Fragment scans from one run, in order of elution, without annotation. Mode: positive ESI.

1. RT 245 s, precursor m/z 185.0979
Ion m/z: 170.0606,163.1158,145.1029,143.9902,127.0922,95.0319
Rel. Int.: 41,63,62,39,100,50

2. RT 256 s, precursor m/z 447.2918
Ion m/z: 447.2922,445.3772,445.2806,445.1252,439.7874,404.8607,377.1853,347.0774,313.9330,288.8934,285.2481,264.9333,248.2988,236.1539
Rel. Int.: 100,41,24,23,22,22,22,19,32,22,18,31,41,53

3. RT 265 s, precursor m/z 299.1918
Ion m/z: 299.1893,297.2355,281.9034,281.0485,268.1927,266.1822,263.2354,259.9648,258.2731,258.2476,257.1453,239.1732,164.0820,141.0864
Rel. Int.: 100,40,36,43,37,44,41,33,38,46,41,34,55,48

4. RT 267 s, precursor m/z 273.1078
Ion m/z: 273.1091,271.2622,271.1901,271.1147,269.1879,257.1933,255.1291,239.2072,237.1891,231.1375,209.9306,207.2114,135.0507,107.0712
Rel. Int.: 100,17,21,14,23,33,20,21,18,15,15,20,18,18

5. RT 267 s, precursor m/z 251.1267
Ion m/z: 251.1239,249.1371,247.7975,246.1304,234.1398,233.1173,221.1769,211.0944,206.1270,149.0615,122.9950,121.0305,93.0305,77.9388
Rel. Int.: 20,19,17,14,29,100,23,18,20,21,6,26,17,18

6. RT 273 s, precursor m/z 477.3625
Ion m/z: 475.3385,474.3166,436.9579,408.9396,334.0244,268.1893,251.1774,250.8961,250.1805,230.8468,215.9685,202.0580,162.0056,153.0190
Rel. Int.: 21,24,26,24,22,22,22,21,100,34,21,24,30,20

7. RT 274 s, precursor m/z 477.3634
Ion m/z: 450.4911,417.1673,366.9048,357.2250,266.1756,257.0718,253.0698,252.1746,251.1870,250.1785,250.1275,148.9982,146.9813,111.9319
Rel. Int.: 19,7,17,22,7,15,19,15,24,100,19,17,14,18

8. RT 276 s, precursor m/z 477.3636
Ion m/z: 474.7964,474.3065,432.1080,385.0691,288.2613,266.9360,253.1110,251.1760,250.1766,232.1582,183.8195,174.1835,154.9157,145.9672
Rel. Int.: 15,11,10,8,10,15,11,27,100,20,19,17,10,8

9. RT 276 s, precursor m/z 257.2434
Ion m/z: 255.0780,235.2220,215.0278,191.1749,188.1652,187.0067,169.0238,115.0744
Rel. Int.: 74,22,100,78,73,74,47,98

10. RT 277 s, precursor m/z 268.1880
Ion m/z: 268.1872,266.2178,266.1859,266.1539,251.1736,250.1791,229.2151,219.1626,211.0971,158.9573,154.0943,150.0520,109.1031,107.0855
Rel. Int.: 100,14,16,37,11,38,11,14,14,12,15,17,12,15

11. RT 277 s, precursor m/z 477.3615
Ion m/z: 477.3585,475.3343,429.1466,420.9401,413.2334,339.2134,320.8615,254.1697,253.0223,252.1809,251.1765,250.1759,216.9056,149.0346
Rel. Int.: 18,13,14,16,24,15,16,14,10,18,23,100,18,16

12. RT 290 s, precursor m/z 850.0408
Ion m/z: 808.0007,807.9577,781.8934,774.7805,762.2282,757.0005,675.9937,675.6750,577.8435,368.9666,335.2549,314.8755,227.0405,156.0003
Rel. Int.: 97,83,61,59,64,59,100,61,72,58,59,61,70,81

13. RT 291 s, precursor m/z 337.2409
Ion m/z: 335.1788,316.9024,313.2213,296.1305,225.1103,223.1289,203.0269,201.8658,201.0607,193.0509,180.8687,76.0683
Rel. Int.: 83,48,63,50,54,65,100,61,24,61,59,65

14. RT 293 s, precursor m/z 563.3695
Ion m/z: 563.3740,558.5304,535.2087,524.0965,522.3983,493.1728,491.2873,388.8513,362.9333,338.1953,312.1548,263.1224,249.1496,128.9524
Rel. Int.: 100,11,14,13,18,12,11,17,12,14,11,12,13,12

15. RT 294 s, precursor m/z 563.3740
Ion m/z: 563.3767,507.4988,496.9458,457.8675,424.9065,417.1431,366.8516,362.9243,323.9279,313.2495,307.2582,288.9278,279.1233,167.8718
Rel. Int.: 100,7,8,7,7,7,7,8,7,10,11,8,9,12

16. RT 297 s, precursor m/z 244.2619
Ion m/z: 244.2639,227.1605,226.8606,226.1657,208.1608,200.0826,189.9578,164.9884,137.0984,133.9727,133.8276,133.0941,128.8869
Rel. Int.: 100,11,13,13,18,11,18,6,13,9,14,14,6

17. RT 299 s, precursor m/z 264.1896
Ion m/z: 262.1904,221.1415,194.9332,180.9036,166.9937,150.0644
Rel. Int.: 73,60,73,67,100,64

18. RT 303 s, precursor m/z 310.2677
Ion m/z: 310.2708,308.2949,308.1451,308.1136,252.7535,243.9495,237.1157,222.8525,207.8766,198.9440,183.0703,125.0631,115.0766,106.9518
Rel. Int.: 100,9,7,8,9,7,10,11,8,7,8,7,10,11

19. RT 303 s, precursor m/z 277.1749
Ion m/z: 277.1780,275.1458,221.0822,196.0965,193.9091,190.1033,183.1349,147.8973,146.0731,135.1132,121.0274
Rel. Int.: 100,58,75,63,59,8,75,22,28,63,48

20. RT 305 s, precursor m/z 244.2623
Ion m/z: 244.2622,241.2003,238.7702,226.2524,224.1795,210.1411,196.9921,193.1172,172.1276,155.0124,148.9351,148.0789,142.8461,135.0530
Rel. Int.: 100,7,9,7,5,7,4,10,10,8,6,12,6,8

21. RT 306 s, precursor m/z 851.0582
Ion m/z: 808.0206,779.3520,754.7733,729.6957,716.4872,667.7465,626.9415,582.7242,413.1446,299.9272,242.9185,219.0626,156.9488,125.9907
Rel. Int.: 100,42,42,53,44,42,41,36,42,37,40,46,36,50

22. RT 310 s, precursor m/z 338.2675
Ion m/z: 338.2714,336.2327,336.1962,300.1617,299.1625,276.8833,274.8899,267.1833,229.2139,204.1372,192.9099
Rel. Int.: 63,100,55,76,31,84,49,69,98,51,10

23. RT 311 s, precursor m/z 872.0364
Ion m/z: 872.0334,841.0060,808.5185,807.0873,776.0276,773.3187,770.2776,726.9351,703.6265,684.5873,620.0239,557.3929,527.0853,226.9536
Rel. Int.: 100,52,43,36,56,41,42,39,44,52,49,33,38,34

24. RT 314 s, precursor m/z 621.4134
Ion m/z: 621.4215,619.3450,566.0629,556.9042,546.7121,515.1408,424.8532,411.1123,363.8615,353.0620,337.8990,337.1677,226.9476,135.0005
Rel. Int.: 100,8,11,9,8,8,7,9,8,9,7,9,8,11

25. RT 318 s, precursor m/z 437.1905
Ion m/z: 437.1956,416.2373,416.1927,405.1736,400.1693,398.7651,383.6648,337.1020,326.9009,324.8565,305.1200,299.1874,241.0702,89.0371
Rel. Int.: 100,18,29,19,22,22,19,20,22,21,18,24,23,20

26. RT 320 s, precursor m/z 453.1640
Ion m/z: 453.1682,451.1592,447.1226,413.2702,387.9102,372.8381,368.2025,337.0764,268.9627,268.9333,254.0081,227.9262,135.0577,90.0957
Rel. Int.: 100,7,2,2,4,9,6,6,2,3,8,7,6,7

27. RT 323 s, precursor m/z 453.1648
Ion m/z: 453.1696,433.0981,413.2624,412.9509,407.2156,395.1053,367.4012,366.9931,327.2394,316.1414,301.2008,271.2100,216.8385,185.1959
Rel. Int.: 100,5,4,5,4,3,4,4,5,4,4,5,3,6

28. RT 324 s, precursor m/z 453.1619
Ion m/z: 453.1656,451.1275,445.9662,413.2734,388.8674,360.8913,355.8651,352.7444,329.0132,323.9031,323.2336,193.1119,173.1058,154.0871
Rel. Int.: 100,5,5,6,5,5,5,6,6,5,6,7,6,5

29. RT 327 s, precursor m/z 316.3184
Ion m/z: 316.3211,304.3382,283.3356,258.8430,149.0566,95.8913,84.1206
Rel. Int.: 100,4,7,8,7,9,7

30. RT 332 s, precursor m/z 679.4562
Ion m/z: 679.4633,674.5892,540.7903,485.1133,455.1801,438.2158,414.8660,382.8465,331.1936,265.1443,237.0328,235.0330,188.8376,148.8842
Rel. Int.: 100,13,13,15,16,18,17,15,13,16,17,15,18,15

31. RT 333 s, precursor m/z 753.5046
Ion m/z: 676.1358,675.9650,638.8284,600.3784,586.9023,556.7447,547.2802,485.1220,443.0915,438.2074,437.1902,414.8862,230.9379,226.9579
Rel. Int.: 28,40,39,33,40,36,31,32,27,34,100,36,36,38

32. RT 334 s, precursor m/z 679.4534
Ion m/z: 679.4606,670.2591,614.3378,609.1149,578.7627,577.7863,572.8691,542.1565,510.8449,452.1617,310.8974,287.1947,264.1308,192.0291
Rel. Int.: 100,28,24,35,25,32,25,25,28,26,32,38,47,29

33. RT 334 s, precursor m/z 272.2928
Ion m/z: 272.2906,270.3026,253.2157,229.2212,223.8549,211.2101,203.0582,201.0410,189.9222,185.1362,175.1490,158.9625,143.0877,126.0980
Rel. Int.: 100,21,5,41,30,30,35,6,44,39,16,49,4,41

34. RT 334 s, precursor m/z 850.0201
Ion m/z: 850.0291,808.0028,781.9604,765.7548,680.9573,670.9033,438.1741,437.1870,399.1308,315.2253,308.9492,256.9731,161.0092,140.0647
Rel. Int.: 72,84,50,48,35,42,34,100,49,38,44,33,32,32

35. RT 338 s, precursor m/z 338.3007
Ion m/z: 338.3035,336.2182,335.2554,330.6866,313.1580,299.8963,296.2025,277.2081,170.8454
Rel. Int.: 100,31,19,9,7,20,16,24,22

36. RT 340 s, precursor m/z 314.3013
Ion m/z: 314.3039,312.1022,297.2948,254.2366,253.8432,250.9500,248.8985,245.1478
Rel. Int.: 72,16,67,100,70,88,49,16

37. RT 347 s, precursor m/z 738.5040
Ion m/z: 738.5046,668.2612,618.2806,604.8732,589.6151,563.3576,536.2454,534.7899,512.8801,505.1880,421.2345,230.0132,200.9535,190.2213
Rel. Int.: 100,39,36,42,40,45,35,39,39,48,46,62,37,69

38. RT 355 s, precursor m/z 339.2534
Ion m/z: 339.2515,337.2663,337.1118,321.2040,312.2076,288.2648,277.0887,273.1799,273.1141,226.9445
Rel. Int.: 39,38,100,54,48,7,22,42,32,48

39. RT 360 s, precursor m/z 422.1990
Ion m/z: 420.2465,376.8958,358.1513,313.2108,311.2694,310.2414,291.9429,288.9222,287.2014,222.1370,220.9402,220.0624,216.9233,75.0854
Rel. Int.: 82,65,58,61,30,65,26,60,67,63,86,58,100,30

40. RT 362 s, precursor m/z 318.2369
Ion m/z: 318.2405,310.7394,296.9291,293.1821,279.1234,277.2180,250.1655,207.0940,159.7992,130.9217,107.0835
Rel. Int.: 100,7,51,48,46,37,36,50,43,49,50

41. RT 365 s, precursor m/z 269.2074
Ion m/z: 269.2068,267.1768,267.0889,229.2079,221.1087,207.7589,149.8230,139.1146,134.1363,105.0644,95.0823
Rel. Int.: 100,35,22,31,23,48,27,43,5,16,30

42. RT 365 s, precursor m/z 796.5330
Ion m/z: 756.8690,750.9014,741.9186,729.1850,723.8365,571.4453,566.8917,536.1667,430.9133,424.1724,411.1889,404.8809,200.9449,131.0264
Rel. Int.: 55,84,64,69,100,82,69,76,75,75,71,58,78,64

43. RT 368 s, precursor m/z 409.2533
Ion m/z: 407.2413,397.2086,371.1505,340.9903,339.1662,301.2110,300.1515,299.1558,281.1922,273.8318,271.1672,270.9804,262.1743,207.1513
Rel. Int.: 73,51,67,71,78,41,90,57,98,71,73,100,59,69

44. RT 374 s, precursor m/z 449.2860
Ion m/z: 449.2870,424.1804,409.1652,365.1532,318.9535,311.1919,277.1747,275.9203,256.2236,252.1904
Rel. Int.: 100,42,43,31,45,42,34,40,37,66

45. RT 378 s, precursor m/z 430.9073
Ion m/z: 429.3199,429.1921,428.3390,383.2046,379.1826,362.9281,297.0559,226.9550,100.9778
Rel. Int.: 27,27,30,16,24,27,25,100,16

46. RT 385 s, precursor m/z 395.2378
Ion m/z: 395.2368,393.3120,392.9160,392.3000,372.2462,364.8376,355.1816,354.2670,353.2943,344.8896,329.1825,311.3184,310.1851,300.2615
Rel. Int.: 100,28,29,68,43,48,45,32,33,45,47,25,27,25

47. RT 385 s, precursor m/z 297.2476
Ion m/z: 297.2437,281.9568,276.2510,258.2484,257.2458,250.8930,209.1583,163.8475,158.9699,126.8679,125.0942,86.9999
Rel. Int.: 100,36,38,37,37,41,50,54,50,30,40,29

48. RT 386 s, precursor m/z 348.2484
Ion m/z: 348.2492,316.3781,305.8119,302.2409,286.1666,141.9245
Rel. Int.: 93,100,24,51,61,20

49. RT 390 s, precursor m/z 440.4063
Ion m/z: 440.4091,438.2837,437.7702,380.8670,346.3849,341.3323,288.9345,283.2649,243.9496,226.9518,188.0835,142.8985,103.0929,102.0898
Rel. Int.: 100,14,9,8,8,8,8,20,12,12,8,9,8,11

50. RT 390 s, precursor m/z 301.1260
Ion m/z: 299.2109,299.1627,291.8717,284.9162,282.0908,281.0588,276.2579,247.2403,155.0842,153.0069,116.8492,84.9276
Rel. Int.: 100,53,8,81,30,73,75,73,85,54,10,8

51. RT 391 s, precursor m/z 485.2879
Ion m/z: 485.2948,482.0409,465.3168,464.8403,420.7038,419.1818,400.8266,372.1660,371.1722,371.0725,294.2226,225.1164,220.9314,200.0996
Rel. Int.: 100,15,36,25,5,27,30,31,26,5,28,50,41,40

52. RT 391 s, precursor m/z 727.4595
Ion m/z: 727.4592,723.5052,722.8469,595.2537,459.0270,447.1690,388.2710,362.9321,333.1670,320.8798,287.1476,230.9228,226.9587,201.0919
Rel. Int.: 100,21,17,19,23,25,18,20,15,19,16,22,21,32

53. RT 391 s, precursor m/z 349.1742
Ion m/z: 349.1714,347.2225,347.1765,345.1561,311.2801,281.1790
Rel. Int.: 100,24,34,12,17,46

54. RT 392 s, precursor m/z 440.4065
Ion m/z: 440.4093,438.3697,438.2629,422.0516,414.7683,396.2450,290.8896,283.2608,271.1440,269.2834,169.0938,166.0253,143.9949,102.0928
Rel. Int.: 100,7,8,7,9,7,8,17,8,8,10,8,7,7

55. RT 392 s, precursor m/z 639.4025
Ion m/z: 639.4077,636.4557,626.2837,458.7749,453.2116,412.8857,392.2141,329.2330,280.9184,276.9329,250.1716,226.9495,199.0956,156.0748
Rel. Int.: 100,39,33,49,28,29,28,41,39,30,40,40,46,50

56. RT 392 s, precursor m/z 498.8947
Ion m/z: 464.7626,464.2693,463.7848,459.4786,455.4898,430.9132,393.1331,362.9331,346.2734,330.1654,297.0010,272.8608,226.9516,121.0952
Rel. Int.: 19,19,25,19,22,22,16,18,23,16,15,20,100,21

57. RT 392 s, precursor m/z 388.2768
Ion m/z: 386.4608,336.2910,317.2390,295.7914,277.1681,250.9782
Rel. Int.: 12,100,76,62,88,26

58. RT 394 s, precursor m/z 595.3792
Ion m/z: 595.3759,593.3702,550.2770,510.2793,492.1383,392.4384,371.0832,326.3571,303.1358,263.1349,217.0930,200.1048,171.0644,155.0692
Rel. Int.: 100,18,16,17,18,17,21,17,19,20,16,23,24,24

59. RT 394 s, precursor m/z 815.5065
Ion m/z: 815.5105,813.4821,777.9957,755.7458,534.1401,461.2502,419.1831,414.2572,390.8471,347.1735,287.1435,274.1508,262.1060,171.1287
Rel. Int.: 100,12,13,11,10,11,13,11,11,10,16,13,15,13

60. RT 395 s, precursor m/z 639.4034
Ion m/z: 639.4057,637.8868,636.1939,553.3000,525.0667,355.1325,287.1536,244.8483,243.1291,230.1034,229.1021,199.1009,177.8882,127.0360
Rel. Int.: 100,8,7,11,8,7,9,10,10,7,8,9,7,7

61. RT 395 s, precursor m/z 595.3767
Ion m/z: 595.3824,510.2699,509.2759,470.2532,469.2438,383.1418,271.1601,259.1147,255.8858,247.2679,243.1203,226.9529,199.0953,155.0741
Rel. Int.: 100,13,15,7,7,7,9,8,8,9,9,9,8,8

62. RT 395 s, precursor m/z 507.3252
Ion m/z: 507.3297,505.4063,487.7725,486.9113,482.8880,426.8857,401.9462,390.9455,382.3474,381.1886,345.6917,312.8792,213.8967,165.0878
Rel. Int.: 100,11,13,10,12,12,11,11,10,10,14,9,13,11

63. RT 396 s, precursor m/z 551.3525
Ion m/z: 551.3569,549.4887,479.2688,466.2523,465.2550,452.5506,426.2121,425.2057,405.2492,337.8877,271.0587,199.0905,156.0722,155.0610
Rel. Int.: 100,3,3,4,13,4,4,4,3,4,3,4,4,4

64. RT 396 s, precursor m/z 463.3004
Ion m/z: 463.3045,461.5328,447.2862,432.4596,424.1598,419.8953,415.6563,383.1771,352.2207,307.8583,266.9066,262.9415,200.0965,144.0426
Rel. Int.: 100,7,8,7,6,10,7,6,8,7,10,7,7,9

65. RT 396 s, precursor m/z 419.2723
Ion m/z: 419.2776,417.3745,417.2038,415.6807,361.3030,348.6996,337.1089,334.1772,333.1774,276.8732,195.8957,157.1033
Rel. Int.: 100,5,5,5,5,5,3,9,8,7,5,6

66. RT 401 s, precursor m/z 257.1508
Ion m/z: 257.1487,255.1701,254.1664,238.2444,236.0866,219.1802,216.9876,181.1577,171.1366,159.9522,137.0936,129.0924,111.1122,103.0725
Rel. Int.: 100,25,20,18,17,20,18,20,20,19,15,23,20,44

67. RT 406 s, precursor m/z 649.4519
Ion m/z: 649.4423,647.5197,647.4589,599.0861,502.8730,453.2538,405.7984,311.0971,284.9558,280.1375,246.7551,243.9462,226.9474,177.1856
Rel. Int.: 100,36,39,42,38,40,34,43,36,26,23,44,49,7

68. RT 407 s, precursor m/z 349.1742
Ion m/z: 349.1784,347.2544,347.1740,313.7146,313.2142,304.2636,304.2131,291.2393,280.0551,238.1310,217.1168,201.2159,122.0784,117.0535
Rel. Int.: 100,10,6,6,7,12,9,6,7,6,7,7,9,9

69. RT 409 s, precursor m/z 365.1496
Ion m/z: 363.2353,344.1804,333.2758,318.3923,314.9108,226.9565,198.2512,158.9650,111.0074
Rel. Int.: 100,98,66,82,20,80,48,93,89

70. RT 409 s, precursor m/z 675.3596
Ion m/z: 617.3653,567.8874,497.1479,482.8362,474.9398,402.8411,400.8940,394.2231,350.2628,350.1782,350.1680,349.1769,298.0172,286.9619
Rel. Int.: 20,19,21,18,18,24,18,27,64,24,40,100,21,23

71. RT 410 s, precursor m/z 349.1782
Ion m/z: 349.1789,347.1284,346.1513,313.3587,313.2002,305.2770,304.2591,267.0955,248.8168,242.9061,239.1610,235.1337,228.8826,214.9666
Rel. Int.: 100,35,26,36,30,28,28,35,34,21,20,40,21,28

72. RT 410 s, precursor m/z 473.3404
Ion m/z: 473.3422,471.2445,471.1953,471.0985,440.7859,393.2675,384.6867,377.3205,360.3128,352.3144,323.6880,255.2022,238.8503,202.0553
Rel. Int.: 100,17,18,11,8,10,17,15,11,11,8,13,13,14

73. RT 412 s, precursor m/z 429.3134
Ion m/z: 429.3144,427.3058,409.3385,386.1675,362.9167,311.3009,298.1959,227.9441,226.9514,226.9175,213.1001
Rel. Int.: 100,24,27,14,34,27,39,28,31,27,31

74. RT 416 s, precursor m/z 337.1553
Ion m/z: 337.1527,335.2602,335.1823,319.2913,295.2097,271.1670,263.2063,252.2726,251.1895,223.0544,220.9460,169.0420,156.1170,125.9393
Rel. Int.: 100,28,35,49,18,18,28,22,24,28,22,16,24,22

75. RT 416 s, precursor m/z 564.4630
Ion m/z: 564.4587,562.4007,558.8501,554.9329,532.3024,524.2649,498.2287,471.0957,430.9155,362.9266,294.9411,271.2917,237.2134,226.9458
Rel. Int.: 100,29,24,27,24,38,22,24,52,90,48,38,22,24

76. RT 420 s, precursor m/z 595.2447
Ion m/z: 595.2509,591.8833,521.3159,488.2873,430.9213,415.0520,414.3022,367.1869,363.9143,294.9464,256.9696,226.9552,184.0976,106.9476
Rel. Int.: 100,35,26,37,35,26,25,24,24,27,39,42,20,27

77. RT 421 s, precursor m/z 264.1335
Ion m/z: 264.1320,95.0823
Rel. Int.: 100,67

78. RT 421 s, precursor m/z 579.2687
Ion m/z: 579.2770,541.7896,481.2582,457.2922,444.2605,372.9067,349.1642,317.1218,293.9797,288.9238,257.1514,251.1861,140.0692,137.0097
Rel. Int.: 100,24,21,23,22,19,24,25,20,19,26,21,26,20

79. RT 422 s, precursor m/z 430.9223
Ion m/z: 429.3196,428.2028,387.1886,362.9241,345.1592,336.9188,303.2381,295.9453,294.9429,228.1963,227.9559,226.9470,175.9874,112.1425
Rel. Int.: 44,22,18,22,25,23,22,24,18,33,20,100,39,27

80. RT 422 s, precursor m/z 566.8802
Ion m/z: 564.4680,441.2912,435.1789,431.0699,386.0303,380.2994,364.9857,362.9262,357.2361,356.2550,299.1966,294.9395,240.9153,226.9489
Rel. Int.: 19,25,19,20,19,26,21,100,22,23,28,34,20,26

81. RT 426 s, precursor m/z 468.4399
Ion m/z: 468.4366,449.7987,421.2669,368.3488,366.1504,358.3847,330.9217,312.3166,312.2779,311.2954,268.9331,136.0540,128.9546,111.0829
Rel. Int.: 100,15,15,13,13,13,12,15,16,26,14,14,19,18

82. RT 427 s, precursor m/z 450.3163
Ion m/z: 450.3190,448.2927,447.2861,430.4132,417.9561,361.3218,360.3217,356.9691,339.1437,321.2359,317.2069,288.9238,226.9536,220.1714
Rel. Int.: 100,6,8,6,7,6,8,6,6,8,6,9,8,7

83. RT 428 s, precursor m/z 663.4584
Ion m/z: 661.4554,598.7887,534.8629,508.5929,465.2215,409.1690,403.0565,374.3033,320.8685,315.1896,294.9498,248.9358,230.9285,226.9683
Rel. Int.: 80,86,49,36,47,46,56,54,63,61,76,81,68,100

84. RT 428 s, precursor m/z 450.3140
Ion m/z: 447.3071,388.1958,382.8342,375.6907,365.1264,360.3199
Rel. Int.: 100,81,79,88,64,62

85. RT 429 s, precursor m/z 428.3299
Ion m/z: 426.2898,426.2035,425.2773,385.1704,382.3313,354.3379,337.3354,336.3382,319.3081,314.8398,294.9442,288.9204,227.9438,226.9465
Rel. Int.: 46,35,39,30,42,32,38,43,66,43,35,32,37,100

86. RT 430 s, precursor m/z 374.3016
Ion m/z: 374.3051,372.2281,369.8843,355.1514,325.9152,323.2474,319.6860,311.1672,232.0277,221.1767,211.1144,132.1565,110.9423
Rel. Int.: 100,8,4,4,3,9,6,6,6,6,8,7,8

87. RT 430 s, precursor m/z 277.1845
Ion m/z: 275.1966,275.1702,271.7210,220.9310,210.1813,173.1552
Rel. Int.: 73,89,49,67,67,100

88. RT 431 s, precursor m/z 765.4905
Ion m/z: 714.2454,702.8603,593.7246,527.7383,498.9128,492.8763,447.8503,409.1489,374.3033,230.9012,226.9491,220.9281,158.9698,90.9838
Rel. Int.: 78,58,58,51,53,55,45,56,73,87,69,100,91,53

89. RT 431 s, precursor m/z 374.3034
Ion m/z: 374.3048,372.2310,329.2476,173.0061
Rel. Int.: 100,34,24,30

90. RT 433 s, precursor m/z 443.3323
Ion m/z: 443.3326,441.3417,441.3083,341.1371,337.1859,322.0428,303.0565,243.9432,216.9288,107.0042
Rel. Int.: 100,12,18,13,25,16,3,16,23,3

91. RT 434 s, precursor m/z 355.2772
Ion m/z: 355.2813,353.3105,353.2610,332.3067,331.2965,288.9252,283.1241,226.9413,220.9310,195.2109,164.1328,148.0569,101.0477,99.0608
Rel. Int.: 100,15,7,8,17,11,10,8,10,8,8,8,9,9

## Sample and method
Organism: Homo sapiens
MS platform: maXis
Study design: Skin swab samples were collected from 17 facial spots of one volunteer every day for 10 days to map the skin surface chemistry over time. Beauty products used by the subject were also analysed to relate skin molecules to product exposure.
Preparation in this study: Skin swabs extracted in 50% ethanol, analysed by LC-MS/MS on a Bruker maXis qTOF.
Run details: time: day 9; material: facial skin swab
Data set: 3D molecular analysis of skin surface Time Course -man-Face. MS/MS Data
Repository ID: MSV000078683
